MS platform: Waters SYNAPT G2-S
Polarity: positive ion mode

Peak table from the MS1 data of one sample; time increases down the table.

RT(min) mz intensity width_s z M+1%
4.59 184.883 3.3e2 4 - -
4.59 234.905 1.4e2 3 - -
4.59 150.945 1.3e2 2 - -
4.60 126.971 4.4e2 11 - -
4.60 104.008 4.3e2 5 - -
4.60 210.932 2.8e2 2 - -
4.60 307.860 2.0e2 3 - -
4.60 126.988 1.7e2 3 - -
4.60 232.889 1.5e2 3 - -
4.60 103.956 1.3e2 9 - -
4.60 182.960 2.5e2 5 - -
4.60 213.888 2.1e2 12 - -
4.60 116.977 2.0e2 3 - -
4.60 236.856 2.0e2 7 - -
4.60 218.868 1.4e2 8 - -
4.60 204.964 1.3e2 4 - -
4.60 228.894 1.1e2 6 - -
4.60 86.018 9.5e1 5 - -
4.62 95.973 3.3e2 7 - -
4.62 151.922 2.9e2 10 - -
4.62 275.883 1.9e2 3 - -
4.62 200.144 1.7e2 3 - -
4.62 177.955 3.9e2 2 - -
4.62 190.932 3.7e2 4 - -
4.62 234.933 2.4e2 5 - -
4.62 166.959 2.1e2 5 - -
4.62 130.065 1.6e2 4 - -
4.62 262.860 1.3e2 5 - -
4.62 597.675 2.9e2 5 - -
4.62 197.899 2.1e2 4 - -
4.62 124.955 1.9e2 7 - -
4.62 307.857 1.8e2 2 - -
4.62 86.953 1.3e2 1 - -
4.62 93.973 7.1e1 5 - -
4.63 247.889 2.1e2 7 - -
4.63 189.938 1.7e2 6 - -
4.63 161.011 1.3e2 5 - -
4.63 101.940 1.2e2 6 - -
4.63 117.935 1.1e2 5 - -
4.63 309.936 9.1e1 6 - -
4.66 102.013 4.4e2 5 - -
4.66 624.632 3.3e2 5 - -
4.66 153.911 2.9e2 5 - -
4.66 182.190 1.3e2 6 - -
4.66 153.997 1.2e2 4 - -
4.67 112.966 2.0e2 5 - -
4.67 298.840 1.8e2 4 - -
4.67 396.178 1.3e2 3 - -
4.67 177.920 7.6e1 4 - -
4.68 98.985 3.0e2 6 - -
4.68 156.042 2.4e2 9 - -
4.68 183.974 1.7e2 7 - -
4.68 208.942 1.5e2 4 - -
4.68 201.886 3.5e2 4 - -
4.68 193.907 2.6e2 4 - -
4.68 217.859 2.6e2 9 - -
4.68 138.971 1.9e2 2 - -
4.68 92.967 1.3e2 3 - -
4.68 234.910 1.1e2 3 - -
4.68 131.929 2.4e2 6 - -
4.68 275.877 2.2e2 6 - -
4.68 114.948 1.7e2 5 - -
4.68 426.991 8.8e1 5 - -
4.69 280.095 3.8e2 3 - -
4.69 98.972 2.4e2 2 - -
4.69 141.935 2.2e2 4 - -
4.69 101.964 1.8e2 6 - -
4.69 142.965 3.5e2 3 - -
4.69 192.939 3.0e2 3 - -
4.69 259.892 1.2e2 2 - -
4.69 170.978 1.1e2 2 - -
4.71 194.938 3.0e2 3 - -
4.71 218.926 1.6e2 2 - -
4.71 232.889 1.4e2 2 - -
4.71 136.076 8.8e1 6 - -
4.71 142.960 2.1e2 4 - -
4.71 307.858 2.0e2 4 - -
4.71 250.878 1.7e2 2 - -
4.71 266.886 1.7e2 3 - -
4.71 219.897 1.6e2 4 - -
4.71 89.939 2.7e2 6 - -
4.71 158.962 2.4e2 2 - -
4.71 222.958 1.6e2 2 - -
4.72 116.975 3.4e2 4 - -
4.72 195.123 2.7e2 2 - -
4.72 161.096 2.5e2 4 - -
4.72 218.866 2.5e2 6 - -
4.72 183.112 2.3e2 3 - -
4.72 208.943 1.8e2 5 - -
4.72 144.081 1.7e2 8 - -
4.72 624.127 3.9e2 2 2 69
4.72 165.911 2.3e2 3 - -
4.72 102.014 2.3e2 2 - -
4.72 130.008 1.5e2 9 - -
4.72 218.106 1.5e2 2 - -
4.72 242.885 1.2e2 4 - -
4.72 195.929 3.8e2 4 - -
4.72 236.937 2.6e2 3 - -
4.72 234.930 1.6e2 3 - -
4.72 141.935 1.4e2 2 - -
4.72 140.068 1.2e2 3 - -
4.72 114.964 1.0e2 1 - -
4.73 241.882 3.1e2 2 - -
4.73 277.880 1.7e2 2 - -
4.73 112.972 1.5e2 2 - -
4.73 648.271 1.4e2 3 - -
4.74 142.966 3.5e2 2 - -
4.74 192.943 3.1e2 2 - -
4.74 139.963 2.3e2 2 - -
4.74 220.933 2.1e2 2 - -
4.74 183.921 2.3e2 1 - -
4.74 149.022 1.7e2 2 - -
4.74 90.977 1.7e2 5 - -
4.74 248.862 1.3e2 2 - -
4.74 122.059 1.2e2 3 - -
4.74 790.346 2.5e2 1 - -
4.74 131.951 1.9e2 3 - -
4.74 408.789 1.5e2 2 - -
4.74 186.900 1.0e2 2 - -
4.75 395.676 3.7e2 5 - -
4.75 179.927 3.3e2 2 - -
4.75 111.968 2.7e2 6 - -
4.75 130.066 2.2e2 2 - -
4.75 327.860 1.3e2 2 - -
4.75 233.077 2.5e2 1 - -
4.75 189.933 2.3e2 2 - -
4.75 172.976 1.9e2 2 - -
4.75 190.932 3.4e2 2 - -
4.75 597.674 3.0e2 2 - -
4.75 279.865 2.1e2 3 - -
4.76 95.973 2.6e2 3 - -
4.76 177.127 1.2e2 5 - -
4.76 92.967 1.1e2 2 - -
4.76 214.920 3.7e2 2 - -
4.76 790.334 2.6e2 4 - -
4.76 262.859 2.4e2 9 - -
4.76 624.137 2.1e2 2 - -
4.76 112.050 1.9e2 2 - -
4.76 183.974 1.6e2 2 - -
4.77 392.815 2.7e2 1 - -
4.77 166.958 1.8e2 1 - -
4.77 168.953 1.6e2 2 - -
4.77 124.956 1.4e2 1 - -
4.77 158.005 9.0e1 2 - -
4.77 223.906 1.6e2 2 - -
4.77 112.967 1.1e2 4 - -
4.77 111.983 1.0e2 2 - -
4.77 173.078 5.5e2 2 - -
4.77 171.149 4.8e2 7 - -
4.77 127.979 3.7e2 4 - -
4.77 112.956 3.2e2 4 - -
4.77 231.891 1.9e2 1 - -
4.77 218.106 1.8e2 2 - -
4.77 93.975 1.6e2 2 - -
4.77 88.014 1.2e2 2 - -
4.78 181.932 3.1e2 4 - -
4.78 197.900 2.7e2 2 - -
4.78 145.035 2.2e2 4 - -
4.78 100.932 1.8e2 3 - -
4.78 197.128 1.4e2 2 - -
4.78 114.967 2.8e2 3 - -
4.78 246.862 2.6e2 3 - -
4.78 114.948 2.1e2 1 - -
4.78 247.886 2.0e2 2 - -
4.78 149.023 1.7e2 8 - -
4.78 307.860 2.4e2 2 - -
4.78 166.960 1.2e2 3 - -
4.79 261.129 2.1e2 3 - -
4.79 222.955 1.7e2 2 - -
4.79 138.989 1.7e2 6 - -
4.79 331.841 1.5e2 3 - -
4.79 280.092 3.2e2 3 - -
4.79 141.002 2.3e2 8 - -
4.79 209.980 1.9e2 3 - -
4.79 98.973 1.5e2 4 - -
4.79 218.111 1.3e2 3 - -
4.79 130.064 1.1e2 3 - -
4.80 230.889 8.8e2 5 - -
4.80 114.970 3.8e2 4 - -
4.80 143.959 2.7e2 2 - -
4.80 279.862 2.2e2 10 - -
4.80 127.956 1.4e2 4 - -
4.80 151.919 1.3e2 3 - -
4.80 289.903 1.2e2 5 - -
4.81 624.622 2.5e2 4 - -
4.81 648.269 1.4e2 2 - -
4.81 234.931 1.4e2 2 - -
4.82 232.889 1.7e2 4 - -
4.82 191.934 1.6e2 5 - -
4.82 124.956 1.3e2 7 - -
4.82 183.112 9.6e1 3 - -
4.82 275.886 2.1e2 6 - -
4.82 117.935 1.3e2 4 - -
4.82 175.919 3.0e2 3 - -
4.82 213.888 2.6e2 3 - -
4.82 133.085 1.3e2 5 - -
4.82 174.127 1.2e2 6 - -
4.83 263.864 1.8e2 7 - -
4.83 250.879 1.4e2 6 - -
4.83 144.982 1.3e2 6 - -
4.84 624.126 3.7e2 8 - -
4.84 241.883 2.5e2 6 - -
4.84 392.815 2.5e2 4 - -
4.84 348.882 1.0e2 4 - -
4.84 133.927 9.6e1 4 - -
4.84 141.934 1.8e2 5 - -
4.84 347.814 1.8e2 5 - -
4.84 210.932 1.7e2 14 - -
4.84 266.888 1.2e2 4 - -
4.87 177.957 4.0e2 3 - -
4.87 126.987 2.3e2 15 - -
4.87 82.014 1.2e2 6 - -
4.87 217.860 2.5e2 4 - -
4.87 103.956 2.4e2 7 - -
4.87 132.003 1.4e2 4 - -
4.88 219.054 5.2e2 6 - -
4.88 142.968 3.2e2 4 - -
4.88 90.977 1.4e2 7 - -
4.88 140.961 1.4e2 4 - -
4.88 318.791 1.2e2 5 - -
4.89 139.988 6.1e2 5 - -
4.89 144.080 3.7e2 5 - -
4.89 246.862 3.5e2 5 - -
4.89 234.933 1.5e2 7 - -
4.89 70.941 1.2e2 4 - -
4.89 145.034 1.0e2 3 - -
4.90 192.947 3.6e2 3 - -
4.90 131.929 2.8e2 8 - -
4.90 172.978 2.0e2 5 - -
4.90 635.621 1.3e2 3 - -
4.90 190.934 3.6e2 11 - -
4.90 791.347 1.7e2 2 - -
4.90 159.967 1.3e2 3 - -
4.90 429.234 1.3e2 2 - -
4.90 156.978 9.1e1 3 - -
4.90 150.948 8.7e1 3 - -
4.91 209.929 2.9e2 5 - -
4.91 152.902 2.6e2 2 - -
4.91 191.932 1.7e2 4 - -
4.91 98.969 1.6e2 4 - -
4.91 101.964 1.3e2 2 - -
4.91 130.008 9.6e1 5 - -
4.91 616.646 4.4e2 3 - -
4.91 643.606 3.1e2 3 - -
4.91 172.975 2.6e2 8 - -
4.91 138.964 1.7e2 3 - -
4.91 208.910 9.7e1 3 - -
4.92 116.975 3.0e2 5 - -
4.92 161.096 2.1e2 7 - -
4.92 89.060 1.8e2 3 - -
4.92 94.962 1.8e2 7 - -
4.92 122.060 1.6e2 8 - -
4.92 222.962 1.5e2 4 - -
4.93 171.152 2.4e2 2 - -
4.93 131.950 2.0e2 3 - -
4.93 106.004 1.7e2 7 - -
4.93 212.983 1.6e2 2 - -
4.93 183.115 1.4e2 3 - -
4.93 135.992 1.3e2 3 - -
4.94 138.972 3.0e2 11 - -
4.94 625.137 2.6e2 4 - -
4.94 94.966 2.5e2 4 - -
4.94 275.883 2.1e2 5 - -
4.94 233.078 2.1e2 3 - -
4.94 396.177 1.7e2 4 - -
4.94 105.033 1.4e2 2 - -
4.94 187.125 1.4e2 2 - -
4.94 236.852 9.7e1 3 - -
4.94 224.948 2.5e2 4 - -
4.94 99.969 2.4e2 3 - -
4.94 217.860 2.2e2 1 - -
4.94 298.834 1.7e2 2 - -
4.95 230.888 8.4e2 2 - -
4.95 246.858 4.8e2 3 - -
4.95 189.935 3.4e2 1 - -
4.95 605.269 2.9e2 2 - -
4.95 213.887 2.2e2 3 - -
4.95 192.937 1.6e2 3 - -
4.95 194.119 3.1e2 2 - -
4.95 156.890 1.9e2 4 - -
4.95 200.144 1.8e2 3 - -
4.95 100.932 1.8e2 10 - -
4.95 199.180 1.7e2 3 - -
4.95 261.129 1.4e2 3 - -
4.96 616.652 3.1e2 2 - -
4.96 247.883 2.2e2 5 - -
4.96 262.856 2.0e2 4 - -
4.96 307.860 1.8e2 4 - -
4.96 220.883 1.3e2 3 - -
4.96 191.917 1.0e2 2 - -
4.96 114.966 3.2e2 2 - -
4.96 161.012 2.0e2 6 - -
4.96 247.893 1.5e2 2 - -
4.97 112.955 2.9e2 8 - -
4.97 182.986 8.4e1 2 - -
4.97 195.122 3.5e2 2 - -
4.97 182.028 1.2e2 2 - -
4.97 268.910 3.3e2 10 - -
4.97 101.940 2.5e2 3 - -
4.97 158.961 2.1e2 3 - -
4.97 219.896 2.0e2 11 - -
4.97 130.008 1.5e2 2 - -
4.98 161.094 2.6e2 2 - -
4.98 241.883 3.3e2 21 - -
4.98 141.983 2.8e2 3 - -
4.98 138.988 1.4e2 3 - -
4.98 330.059 1.0e2 3 - -
4.99 195.912 5.9e2 3 - -
4.99 182.961 4.4e2 1 - -
4.99 616.645 3.5e2 1 - -
4.99 151.922 3.4e2 4 - -
4.99 137.964 3.3e2 2 - -
4.99 280.097 3.0e2 2 - -
4.99 89.940 2.8e2 6 - -
4.99 152.903 2.5e2 18 - -
4.99 127.980 3.5e2 1 - -
4.99 183.921 3.2e2 4 - -
4.99 347.812 2.2e2 2 - -
4.99 98.969 2.0e2 2 - -
4.99 86.018 1.1e2 2 - -
4.99 258.886 4.8e2 1 - -
4.99 395.675 4.1e2 4 2 38
4.99 130.966 4.1e2 3 - -
4.99 413.265 2.1e2 3 - -
4.99 208.941 2.0e2 1 - -
4.99 145.035 1.6e2 4 - -
5.00 171.149 5.2e2 10 - -
5.00 152.057 4.1e2 3 - -
5.00 236.937 3.3e2 1 - -
5.00 98.985 2.2e2 2 - -
5.00 392.814 1.3e2 2 - -
5.00 218.866 2.5e2 3 - -
5.00 625.133 1.5e2 3 - -
5.00 250.879 1.1e2 1 - -
5.00 790.343 3.5e2 9 - -
5.00 183.112 2.0e2 3 - -
5.00 149.024 1.9e2 2 - -
5.00 290.858 1.7e2 1 - -
5.01 126.971 5.4e2 9 - -
5.01 114.971 3.3e2 2 - -
5.01 218.108 2.1e2 3 - -
5.01 161.097 2.1e2 2 - -
5.01 233.076 1.9e2 2 - -
5.01 143.957 1.5e2 3 - -
5.01 408.787 1.4e2 2 - -
5.01 224.947 1.4e2 11 - -
5.01 247.893 2.8e2 1 - -
5.01 93.974 1.4e2 5 - -
5.01 228.896 1.2e2 2 - -
5.01 90.976 1.2e2 2 - -
5.02 131.949 3.0e2 2 - -
5.02 199.180 2.1e2 1 - -
5.02 178.122 1.8e2 2 - -
5.02 307.856 1.5e2 1 - -
5.02 130.007 1.1e2 2 - -
5.02 132.004 1.1e2 1 - -
5.02 200.142 9.3e1 1 - -
5.02 191.933 3.6e2 2 - -
5.02 141.001 2.0e2 12 - -
5.02 135.992 1.6e2 2 - -
5.02 262.857 1.5e2 4 - -
5.02 134.941 9.6e1 5 - -
5.02 136.061 3.8e2 1 - -
5.02 234.934 3.0e2 1 - -
5.02 172.977 1.9e2 6 - -
5.02 158.086 1.5e2 3 - -
5.02 235.023 1.2e2 3 - -
5.02 101.965 1.2e2 3 - -
5.02 143.961 8.1e1 5 - -
5.03 102.013 4.1e2 3 - -
5.03 161.012 1.8e2 2 - -
5.03 170.096 1.6e2 6 - -
5.03 140.069 1.5e2 10 - -
5.03 194.115 3.7e2 7 - -
5.03 347.816 3.1e2 4 - -
5.03 98.972 3.0e2 4 - -
5.03 141.983 2.9e2 9 - -
5.03 194.932 1.8e2 5 - -
5.03 117.935 1.2e2 6 - -
5.03 392.813 9.5e1 4 - -
5.04 246.861 5.7e2 3 - -
5.04 597.674 3.1e2 4 - -
5.04 625.134 2.6e2 3 - -
5.04 167.917 1.5e2 6 - -
5.04 325.860 1.3e2 4 - -
5.05 192.948 2.8e2 6 - -
5.05 195.932 2.3e2 4 - -
5.05 145.034 2.2e2 5 - -
5.05 218.106 1.6e2 5 - -
5.05 92.966 1.5e2 4 - -
5.05 236.940 1.4e2 10 - -
5.05 101.939 1.1e2 5 - -
5.05 248.859 1.1e2 3 - -
5.06 279.864 2.7e2 8 - -
5.06 166.960 2.4e2 5 - -
5.06 138.973 1.7e2 4 - -
5.06 118.921 1.4e2 8 - -
5.09 232.888 1.6e2 8 - -
5.09 179.915 1.6e2 5 - -
5.09 109.969 1.3e2 6 - -
